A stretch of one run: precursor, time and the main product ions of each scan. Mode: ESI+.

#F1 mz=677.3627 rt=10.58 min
95.084	64
125.086	61
143.068	66
158.962	100
172.123	73
185.035	61
214.993	72
298.905	63
304.966	82
333.951	69
497.315	64
511.171	63
573.346	75
577.479	87
582.189	73
613.357	63
661.458	67
677.371	90

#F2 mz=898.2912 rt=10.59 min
158.959	29
226.949	29
480.545	90
481.540	39
508.564	21
617.519	28
795.503	23
821.407	30
822.385	24
857.512	23
858.535	77
860.541	100
861.551	63
895.364	21
895.475	53
896.469	42
896.535	30
896.606	23

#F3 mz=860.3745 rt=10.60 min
226.948	30
273.215	25
441.293	100
509.284	28
517.265	33
539.454	23
582.276	23
647.336	34
652.364	32
653.375	43
795.494	96
796.504	63
817.498	24
818.494	25
845.508	23
846.531	28
857.538	52
858.519	41

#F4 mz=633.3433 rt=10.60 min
142.054	21
158.961	65
163.146	18
187.150	23
200.104	23
226.949	93
243.126	38
294.933	19
362.925	100
419.277	18
430.902	26
430.926	29
569.309	25
570.335	18
593.029	20
631.342	18
631.405	19
631.469	35

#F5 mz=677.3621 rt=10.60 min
133.086	50
149.024	40
149.109	46
158.962	100
189.088	42
200.951	76
226.953	49
268.971	40
336.921	40
411.297	40
423.320	41
472.911	41
542.198	46
640.967	46
662.454	66
662.495	46
674.337	47
675.491	72

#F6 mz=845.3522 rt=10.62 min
93.072	19
243.074	23
359.253	18
427.285	55
441.290	40
442.296	30
442.902	18
480.554	17
522.586	23
524.320	24
543.293	52
544.291	37
681.471	21
841.545	27
841.688	26
842.539	32
842.692	22
843.559	100

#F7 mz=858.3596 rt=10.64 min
158.964	11
159.112	11
226.948	27
260.104	11
275.264	12
401.270	16
432.880	14
441.294	100
442.296	37
456.280	12
522.591	27
542.285	27
543.295	21
548.294	15
791.519	12
792.533	28
845.514	14
856.508	20

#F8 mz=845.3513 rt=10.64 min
131.083	28
167.109	28
226.948	61
428.278	39
441.297	42
442.312	47
493.853	31
523.327	40
543.294	68
544.280	42
711.236	29
712.192	30
802.488	34
815.509	37
835.146	29
841.539	42
842.544	100
843.549	64

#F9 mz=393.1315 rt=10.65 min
120.979	44
149.022	37
158.963	76
248.887	44
294.946	65
391.171	45
391.218	48
391.269	100

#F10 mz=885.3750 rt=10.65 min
226.947	70
240.064	52
286.192	55
451.258	55
471.114	51
522.593	100
537.312	50
568.271	81
605.267	55
609.255	68
657.343	57
838.558	63
841.525	77
867.511	68
868.526	51
882.609	63
883.584	57
883.656	56

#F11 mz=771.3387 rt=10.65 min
109.100	18
128.045	15
147.114	16
158.961	17
226.950	100
226.985	16
305.238	15
327.154	19
353.261	15
430.911	30
498.907	19
566.879	15
589.481	24
634.881	22
677.353	18
769.156	20
769.481	37
769.583	22

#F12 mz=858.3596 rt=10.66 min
226.952	4
272.202	5
273.216	6
315.155	5
441.296	100
442.299	32
443.302	9
490.251	5
522.597	22
523.596	6
542.282	10
548.302	6
795.496	7
796.503	5
801.529	5
856.447	4
856.528	4

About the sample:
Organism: Cyanobacteria
MS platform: maXis
Preparation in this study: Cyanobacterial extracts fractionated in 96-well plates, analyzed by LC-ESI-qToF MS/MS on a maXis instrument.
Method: LC-ESI-qToF MS/MS, maXis
Dataset: Cyanobacteria
MassIVE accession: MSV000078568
